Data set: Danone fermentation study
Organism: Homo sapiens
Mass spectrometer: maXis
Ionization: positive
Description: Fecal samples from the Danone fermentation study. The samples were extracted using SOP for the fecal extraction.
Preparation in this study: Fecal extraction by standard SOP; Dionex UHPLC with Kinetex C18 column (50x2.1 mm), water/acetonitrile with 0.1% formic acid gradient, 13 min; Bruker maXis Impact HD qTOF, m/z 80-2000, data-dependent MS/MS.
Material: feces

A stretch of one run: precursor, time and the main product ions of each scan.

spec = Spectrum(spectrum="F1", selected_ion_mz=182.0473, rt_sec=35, mz_array=[154.0497, 159.9636, 97.9692, 130.0230, 113.9533, 171.0257, 147.0460, 95.9738, 137.0629, 115.9785, 165.0165, 139.9613, 108.0435, 177.9713, 179.0231], intensity_array=[100, 67, 50, 29, 26, 26, 23, 19, 19, 18, 18, 17, 16, 15, 14])

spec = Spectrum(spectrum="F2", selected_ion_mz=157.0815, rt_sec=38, mz_array=[157.0844, 125.0015, 115.9639, 102.0285, 84.0441, 97.0625, 99.0433, 98.0329, 115.0836, 138.0553, 106.9874, 113.9646, 134.9947], intensity_array=[100, 18, 12, 9, 8, 7, 7, 6, 6, 6, 5, 5, 5])

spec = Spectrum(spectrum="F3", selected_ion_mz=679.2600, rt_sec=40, mz_array=[365.1371, 337.1062, 366.1407, 338.1063, 368.7592, 676.2686, 353.1773, 337.0612, 339.0989, 607.5215, 205.9517, 365.0450, 481.5101], intensity_array=[100, 58, 22, 7, 4, 4, 4, 4, 3, 3, 3, 3, 3])

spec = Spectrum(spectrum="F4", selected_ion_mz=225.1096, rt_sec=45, mz_array=[225.1089, 206.1220, 187.9814, 126.0508, 105.0349, 116.9777, 138.0549, 149.0544, 167.0632, 163.0791, 202.0422, 207.1303, 159.9751, 174.9846, 83.0364, 187.0310, 219.0476, 215.9988, 136.1136, 145.1245, 168.0612, 190.1252, 178.1199], intensity_array=[100, 16, 15, 14, 13, 12, 9, 9, 9, 9, 9, 8, 7, 7, 7, 7, 7, 6, 6, 6, 6, 6, 5])

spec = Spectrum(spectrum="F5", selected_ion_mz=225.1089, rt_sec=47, mz_array=[225.1104, 206.0818, 126.0554, 221.0397, 161.1084, 124.0359, 185.0772, 176.0671, 182.9538, 203.0006, 212.9782, 149.0526, 136.0399, 145.0633, 207.0267, 118.9206, 165.0778, 180.0589, 84.9614], intensity_array=[100, 24, 13, 12, 11, 11, 10, 9, 9, 9, 9, 8, 8, 8, 8, 7, 6, 6, 5])

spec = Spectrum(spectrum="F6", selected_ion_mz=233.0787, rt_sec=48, mz_array=[233.0759, 167.0753, 218.0732, 147.9680, 95.0477, 134.9996, 165.0119, 145.0602, 153.1071, 175.0312, 102.9714, 106.0368, 155.0384, 210.9353, 105.0288, 187.0276, 189.0196, 209.0315, 207.0114, 195.0623, 228.2344, 168.0550, 148.9901, 211.9446], intensity_array=[100, 9, 9, 9, 9, 9, 8, 7, 7, 7, 7, 7, 7, 7, 7, 7, 7, 7, 6, 6, 6, 5, 5, 5])

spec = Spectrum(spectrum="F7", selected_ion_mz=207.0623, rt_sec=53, mz_array=[207.0632, 105.0326, 164.0546, 176.9982, 201.0383, 195.0492, 121.0214, 160.0958, 153.0306, 197.0157, 182.0659, 204.0533, 150.0341, 151.1103, 153.0898, 168.1803, 171.0714, 147.0622, 149.0972], intensity_array=[100, 27, 13, 12, 12, 10, 10, 8, 8, 8, 6, 6, 6, 6, 6, 6, 6, 5, 5])

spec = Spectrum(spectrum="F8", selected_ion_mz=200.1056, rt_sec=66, mz_array=[200.1051, 127.0526, 181.0915, 176.9724, 107.0495, 120.9797, 155.0676, 174.9704, 185.0278, 106.9927, 123.0819, 189.0586, 165.0519, 188.1263, 78.9978, 147.0090, 148.0232, 163.0691, 167.0457, 93.0603, 159.9719, 125.0019, 148.0815, 153.9745], intensity_array=[100, 9, 9, 8, 8, 7, 7, 7, 7, 7, 7, 7, 6, 6, 6, 6, 5, 5, 5, 5, 5, 5, 5, 5])

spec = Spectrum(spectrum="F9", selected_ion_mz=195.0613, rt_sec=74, mz_array=[195.0638, 135.0441, 164.1124, 187.0298, 172.0620, 170.9727, 189.0371, 160.9944, 185.0615, 150.0887, 109.9605], intensity_array=[100, 18, 9, 9, 7, 7, 7, 6, 6, 5, 5])

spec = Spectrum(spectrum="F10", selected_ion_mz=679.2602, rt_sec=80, mz_array=[365.1375, 337.1051, 366.1461, 338.1128, 339.1163, 624.5706, 468.5328, 334.1485, 236.0852, 340.8911, 383.9599, 602.5007, 575.5403, 651.5426, 258.0368, 353.0665, 520.5798, 477.1221], intensity_array=[100, 61, 25, 14, 8, 4, 4, 4, 4, 4, 3, 3, 3, 3, 3, 3, 3, 3])

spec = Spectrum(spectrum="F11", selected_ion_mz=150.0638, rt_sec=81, mz_array=[150.0625, 105.0352, 132.0025, 124.0543, 133.0567, 123.0117, 77.0407, 107.0822], intensity_array=[100, 97, 27, 19, 18, 18, 14, 14])

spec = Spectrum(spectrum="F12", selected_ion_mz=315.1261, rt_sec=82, mz_array=[149.0600, 105.0342, 150.0646], intensity_array=[100, 10, 10])

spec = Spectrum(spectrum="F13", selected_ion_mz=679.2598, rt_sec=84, mz_array=[365.1372, 337.1053, 366.1410, 338.1130, 123.8328, 443.7945, 367.1436, 479.0710, 534.9803, 360.9915, 589.6061, 264.3158, 618.1210], intensity_array=[100, 75, 16, 8, 6, 5, 4, 4, 4, 4, 3, 3, 3])

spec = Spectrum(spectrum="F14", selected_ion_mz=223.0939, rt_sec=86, mz_array=[223.0964, 119.0866, 197.1265, 121.1022, 154.9494, 159.9668, 125.1019, 178.9034, 152.9095, 212.9396, 213.9797, 105.0359, 194.9521, 203.0592], intensity_array=[100, 12, 7, 7, 5, 5, 5, 5, 4, 4, 4, 3, 3, 3])

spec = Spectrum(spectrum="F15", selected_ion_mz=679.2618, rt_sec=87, mz_array=[365.1356, 337.1046, 366.1376, 338.1143, 365.1802, 367.1359, 326.4036, 340.9808, 287.8841, 365.0341, 463.0677, 536.9500, 493.1362, 535.0536, 253.1038, 337.9766, 486.9883], intensity_array=[100, 61, 21, 16, 6, 5, 5, 4, 4, 4, 4, 4, 3, 3, 3, 3, 3])

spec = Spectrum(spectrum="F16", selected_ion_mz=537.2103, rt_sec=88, mz_array=[337.1053, 338.1041, 225.1100, 234.2415, 211.1035, 223.0969, 362.1378, 507.5168, 479.0912], intensity_array=[100, 21, 11, 4, 4, 3, 3, 3, 3])

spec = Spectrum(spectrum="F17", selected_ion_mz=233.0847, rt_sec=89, mz_array=[215.0264, 105.0347, 135.0467, 180.1320, 209.2204, 188.0056, 217.9885, 219.0709, 191.0282, 197.0355, 225.0617, 160.0849, 199.0187, 169.0129, 193.9227, 200.0618], intensity_array=[100, 62, 31, 25, 25, 23, 22, 21, 20, 20, 18, 16, 15, 14, 14, 14])

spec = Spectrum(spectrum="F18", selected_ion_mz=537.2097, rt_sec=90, mz_array=[337.1062, 338.1065, 225.1113, 223.0921, 337.0521, 365.1295], intensity_array=[100, 24, 12, 8, 4, 3])

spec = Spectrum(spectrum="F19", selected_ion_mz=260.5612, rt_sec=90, mz_array=[258.9228, 153.0932, 211.0137, 208.0115, 215.0178, 240.9988, 99.0794, 228.0340, 207.0558, 240.9013, 259.0268, 164.1153, 234.9477, 220.0516, 171.0678, 148.9884, 243.0369, 197.0130], intensity_array=[100, 78, 63, 59, 55, 55, 53, 51, 49, 45, 45, 43, 43, 41, 39, 37, 37, 35])

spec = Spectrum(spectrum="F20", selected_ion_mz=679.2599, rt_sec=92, mz_array=[365.1372, 337.1040, 366.1420, 338.1053, 361.1497, 315.0010, 365.0330, 368.1585, 339.1147, 337.0540, 366.0690], intensity_array=[100, 40, 17, 5, 4, 4, 4, 4, 3, 3, 3])

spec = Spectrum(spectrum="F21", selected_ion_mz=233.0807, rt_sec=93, mz_array=[233.0785, 215.0220, 105.0343, 170.0641, 123.0174, 209.0658, 150.0281, 154.9999, 181.0397, 197.0115, 160.9925, 215.0500, 229.9614], intensity_array=[100, 18, 12, 9, 7, 7, 6, 4, 4, 4, 4, 4, 4])

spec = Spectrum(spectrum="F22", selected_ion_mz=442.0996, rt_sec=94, mz_array=[291.0909, 322.0734, 365.0555, 300.0597, 233.0793, 399.0681, 122.0627, 400.0749, 123.0472, 139.0360, 281.0433, 315.0804, 336.6994, 267.0286, 146.9949, 244.0308, 373.0201, 417.0768, 300.0210, 305.0296, 211.0285, 399.8523, 440.1266, 190.9932, 205.0605, 376.0834, 435.9200, 165.9932, 269.1036, 354.8468, 440.2575, 133.0254, 337.1040, 206.0266, 215.0562, 239.0740], intensity_array=[100, 48, 36, 34, 33, 33, 31, 31, 28, 28, 28, 26, 26, 25, 24, 24, 24, 24, 23, 23, 22, 22, 22, 21, 21, 21, 21, 20, 20, 20, 20, 19, 19, 18, 18, 18])

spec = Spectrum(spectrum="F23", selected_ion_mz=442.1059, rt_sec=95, mz_array=[233.0779, 417.0870, 195.0226, 139.0384, 123.0427, 209.0704, 171.0009, 319.0622, 130.9950, 267.0276, 147.0383, 310.0648, 338.0461, 396.0706, 226.0698, 247.0396, 189.0057, 189.0548, 203.1124, 252.0473, 204.9839, 207.0338, 234.0701, 313.1029, 423.0279, 242.1411, 286.0313, 380.8531, 283.1422, 327.0390, 175.0358, 239.0319, 291.0865, 275.0776, 350.8630, 153.0580], intensity_array=[100, 100, 90, 84, 72, 62, 60, 60, 58, 58, 56, 56, 56, 56, 54, 54, 52, 52, 50, 50, 48, 48, 48, 46, 46, 44, 44, 44, 42, 42, 40, 40, 40, 38, 38, 36])

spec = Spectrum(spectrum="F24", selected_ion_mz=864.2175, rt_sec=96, mz_array=[445.1098, 291.0864, 423.1270, 446.1136, 139.0405, 292.0869, 243.0549, 479.0910, 356.0735, 365.9961, 249.0833, 523.5185, 163.0670, 273.0752, 274.9873, 762.6205, 416.0717, 424.1310, 653.6481, 255.0150, 407.0971, 713.0391, 161.0600, 207.0289, 306.0449, 438.5324, 123.0393, 215.0282, 344.0064, 355.0262, 366.1470, 405.0784, 589.7009, 255.0593, 313.0666, 536.0797], intensity_array=[100, 53, 24, 21, 16, 11, 9, 8, 8, 7, 7, 7, 7, 7, 7, 7, 6, 6, 6, 6, 6, 6, 5, 5, 5, 5, 5, 5, 5, 5, 5, 5, 5, 5, 5, 5])

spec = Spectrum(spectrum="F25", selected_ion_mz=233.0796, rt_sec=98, mz_array=[233.0784, 218.9970, 134.9982, 203.0506, 210.0853, 215.0304, 164.0434, 205.0419, 217.0278, 219.2644, 120.0759, 170.8937, 209.0669, 89.1188, 217.0064], intensity_array=[100, 16, 15, 13, 11, 11, 8, 8, 7, 7, 6, 6, 6, 6, 6])

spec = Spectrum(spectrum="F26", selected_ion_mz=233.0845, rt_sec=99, mz_array=[105.0341, 215.0234, 209.0691, 133.1013, 176.0445, 191.0402, 218.0725, 141.0427, 209.2485, 165.9778, 189.0406, 151.0200, 175.0263, 229.0234, 218.9988, 155.9709, 181.0400, 208.8972], intensity_array=[100, 89, 43, 32, 27, 27, 27, 26, 26, 25, 25, 23, 23, 20, 19, 16, 15, 15])

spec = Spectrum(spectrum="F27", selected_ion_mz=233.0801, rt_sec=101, mz_array=[233.0784, 209.0686, 105.0358, 215.0191, 219.0464, 190.1034, 161.1255, 139.0141, 151.0285, 163.0313, 172.1343, 173.9936, 197.0088, 216.0255, 205.9664, 106.0351, 193.9288, 186.0505], intensity_array=[100, 18, 10, 8, 6, 5, 4, 4, 4, 3, 3, 3, 3, 3, 3, 3, 3, 2])

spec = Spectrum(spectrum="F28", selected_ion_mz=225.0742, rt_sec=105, mz_array=[225.0748, 105.0326, 204.1480, 219.0618, 207.1006, 177.0507, 219.8730, 141.0948, 83.0488, 171.9358, 182.9863, 184.9675, 199.0628, 206.0819, 214.1916, 161.1251, 168.0694, 134.0164, 183.9875, 189.1270, 213.9602, 150.0257, 155.1050, 179.0628, 207.0670, 159.9662, 194.0494, 218.9482, 143.9341, 207.1266, 141.0712, 166.0876], intensity_array=[100, 9, 8, 7, 6, 6, 4, 4, 4, 4, 4, 4, 4, 4, 4, 4, 3, 3, 3, 3, 3, 3, 3, 3, 3, 3, 3, 3, 3, 3, 2, 2])

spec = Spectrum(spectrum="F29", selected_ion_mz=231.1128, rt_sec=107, mz_array=[158.0980, 231.1163, 159.1036, 154.0679, 196.0769, 214.0891, 146.0595, 144.0867, 188.0684, 101.0545, 118.0480, 168.0841, 189.0789, 149.0926, 131.1055, 179.0137, 208.0779, 209.0657, 137.0602, 85.1002, 156.0787, 172.0840, 147.0665, 167.0775, 178.9995, 178.9639, 217.0284, 172.9521, 126.0687, 204.0074, 221.0700], intensity_array=[100, 53, 22, 19, 16, 16, 15, 12, 12, 11, 11, 11, 11, 9, 9, 9, 9, 9, 7, 7, 7, 7, 6, 6, 6, 6, 6, 5, 5, 5, 5])

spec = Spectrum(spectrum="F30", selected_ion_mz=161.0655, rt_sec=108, mz_array=[161.0637, 105.0330, 143.0718, 139.0511, 125.0354, 115.0539, 126.0450, 148.0602, 89.9704, 84.9619, 125.0587, 145.0177, 86.0658], intensity_array=[100, 20, 15, 13, 7, 6, 6, 6, 5, 5, 5, 5, 5])

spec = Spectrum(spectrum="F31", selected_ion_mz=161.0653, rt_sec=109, mz_array=[161.0660, 139.0519, 147.0197, 130.0601, 138.9921, 128.0331, 135.0492, 143.0670, 125.0981, 131.9764, 97.9691, 113.9651, 116.9728], intensity_array=[100, 16, 11, 10, 8, 8, 8, 8, 7, 6, 5, 5, 4])

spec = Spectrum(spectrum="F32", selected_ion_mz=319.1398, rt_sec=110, mz_array=[319.1374, 303.1380, 261.1351, 151.0632, 300.1697, 141.0524, 207.9842, 278.1280, 303.1732, 285.8870, 150.1004, 161.0626, 257.0356, 158.9794, 210.0095, 258.9819, 262.1001, 168.0403, 195.0139, 241.1105, 253.0779, 317.1493, 184.9872, 271.1696, 155.0904, 235.0619, 115.0300, 160.1365, 194.9520, 159.1124, 214.8981, 219.0741, 224.1318, 255.1235, 262.1465, 303.0640], intensity_array=[100, 21, 11, 9, 7, 6, 5, 5, 5, 5, 4, 4, 4, 4, 4, 4, 4, 4, 4, 4, 4, 4, 4, 4, 4, 4, 3, 3, 3, 3, 3, 3, 3, 3, 3, 3])

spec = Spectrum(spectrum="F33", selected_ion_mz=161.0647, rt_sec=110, mz_array=[161.0638, 139.0509, 147.0527, 105.0335, 138.0467, 115.9802, 154.9856, 114.0996, 126.0398, 139.9766, 154.9601], intensity_array=[100, 14, 12, 9, 6, 5, 5, 4, 4, 4, 4])

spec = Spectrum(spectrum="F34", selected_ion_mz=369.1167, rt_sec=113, mz_array=[369.1183, 367.1444, 188.0650, 260.0580, 123.0668, 210.0397, 115.0438, 205.0745, 367.2280, 267.0524, 322.1173, 203.0564, 114.0652, 217.0421, 266.0247, 289.0148, 310.0657, 346.0060, 244.7541, 277.0767, 313.0690, 267.1683, 179.0734, 317.9933, 360.2586, 181.0879, 285.0600, 218.0145, 244.1034, 255.0569, 328.0778, 199.0298, 321.1266, 145.0999, 221.0661, 293.1042], intensity_array=[100, 13, 11, 10, 9, 9, 8, 8, 7, 7, 7, 6, 6, 6, 6, 6, 6, 6, 6, 6, 6, 5, 5, 5, 5, 5, 5, 5, 5, 5, 5, 5, 5, 4, 4, 4])

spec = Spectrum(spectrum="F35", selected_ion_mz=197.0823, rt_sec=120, mz_array=[151.0399, 197.0809, 125.0556, 174.9896, 123.0431, 151.0739, 135.0797, 152.0401, 164.0756, 179.0718, 174.0466, 113.0193, 179.1024, 112.0450, 166.0550, 149.0601, 155.1084, 136.9567, 179.0444, 191.1165, 137.0517, 165.0210, 153.0850], intensity_array=[100, 89, 20, 14, 12, 12, 11, 10, 9, 8, 7, 6, 6, 6, 6, 6, 6, 5, 5, 5, 5, 5, 3])

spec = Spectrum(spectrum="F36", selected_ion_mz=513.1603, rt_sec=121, mz_array=[513.1527, 267.1019, 116.0715, 351.0910, 496.4807, 243.0588, 306.0106, 331.0947, 365.0244, 495.1404, 370.0935, 462.0848, 492.2007, 511.1011, 300.1093, 253.1032, 367.1136, 242.1195, 453.1352, 511.1606, 211.0744, 317.0876, 318.8387, 335.0786, 404.6567, 422.1531, 267.1515, 390.0716, 420.1933, 457.0738, 322.0900, 511.0048, 511.2124, 206.0573, 247.0226, 371.0630], intensity_array=[100, 12, 11, 10, 10, 10, 10, 10, 10, 10, 9, 9, 9, 9, 9, 9, 8, 8, 8, 8, 7, 7, 7, 7, 7, 7, 7, 7, 7, 7, 7, 7, 7, 7, 7, 7])

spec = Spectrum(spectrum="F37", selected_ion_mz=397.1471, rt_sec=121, mz_array=[397.1496, 209.0801, 215.0225, 149.0577, 210.0786, 369.2029, 304.0791, 160.9939, 210.0193, 127.0417, 105.0326, 233.0761, 323.0189, 209.0467, 242.0539, 192.0809, 378.8737, 180.0837, 280.1614, 337.1056, 342.8709, 242.0934, 380.1125, 155.0333, 165.0607, 351.1480, 260.0753, 338.1146, 313.0713, 228.8921, 116.0631, 201.0539, 241.0382, 265.2212, 179.0647, 203.1373], intensity_array=[100, 44, 25, 15, 15, 13, 12, 9, 9, 8, 8, 8, 8, 7, 7, 7, 7, 6, 6, 6, 6, 6, 6, 6, 6, 6, 5, 5, 5, 5, 5, 5, 5, 5, 4, 4])

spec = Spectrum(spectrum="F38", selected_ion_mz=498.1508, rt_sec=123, mz_array=[185.0812, 498.1488, 153.0539, 209.0795, 317.0836, 281.0990, 133.0511, 227.0917, 170.0579, 185.0543, 268.0663, 453.1364, 97.0279, 317.1227, 341.1273, 109.0265, 197.0793, 123.0440, 347.1410, 301.0892, 369.1152, 91.0367, 298.0392, 351.0602, 169.0478, 239.0861, 237.0273, 337.1020, 311.1172, 222.9731, 416.1229, 241.1012, 313.0598, 186.0871, 251.0928], intensity_array=[100, 68, 23, 16, 13, 13, 9, 9, 8, 7, 6, 6, 6, 5, 5, 5, 5, 4, 4, 4, 4, 4, 4, 4, 4, 4, 3, 3, 3, 3, 3, 3, 3, 3, 3])

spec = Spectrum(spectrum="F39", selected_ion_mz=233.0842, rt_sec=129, mz_array=[222.0825, 158.9922, 124.0826, 105.0349, 197.1164, 197.9557, 209.2670, 203.0423, 218.0672, 179.0428, 146.0639, 178.9972, 187.1349, 133.0728, 197.0156, 213.7701, 154.0484, 172.1326, 215.0025, 168.1349, 210.0805], intensity_array=[100, 52, 42, 35, 34, 34, 34, 33, 33, 30, 28, 26, 25, 24, 23, 23, 22, 21, 20, 19, 17])

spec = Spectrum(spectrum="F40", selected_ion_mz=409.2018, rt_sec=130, mz_array=[409.2036, 391.1915, 392.2055, 370.9855, 286.1126, 372.1437, 407.0216, 139.0406, 348.1341, 276.1876, 318.0624, 227.1044, 272.0440, 357.0579, 378.0359, 186.0036, 333.0732, 279.0975, 347.1853, 378.1490, 259.0830, 358.0641, 327.0855, 355.9944, 370.0861, 175.0732, 400.6553, 160.9929, 361.1714, 366.1310, 235.1681, 337.0686, 338.1010, 155.0739, 328.1086, 177.0487], intensity_array=[100, 17, 5, 5, 4, 4, 4, 4, 4, 3, 3, 3, 3, 3, 3, 3, 3, 3, 3, 3, 3, 3, 3, 3, 3, 3, 3, 3, 3, 3, 2, 2, 2, 2, 2, 2])
